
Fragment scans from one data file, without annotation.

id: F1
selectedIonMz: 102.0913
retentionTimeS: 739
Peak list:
102.091 = 100.0%

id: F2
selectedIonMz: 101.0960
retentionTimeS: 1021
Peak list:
100.076 = 6.0%
100.112 = 4.9%
101.008 = 22.0%
101.060 = 11.9%
101.096 = 100.0%

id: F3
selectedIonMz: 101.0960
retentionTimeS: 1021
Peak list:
55.054 = 33.8%
57.070 = 71.6%
59.049 = 100.0%

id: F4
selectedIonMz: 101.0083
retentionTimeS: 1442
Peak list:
53.003 = 2.8%
59.049 = 100.0%
67.054 = 1.2%
69.070 = 44.1%
73.065 = 1.3%
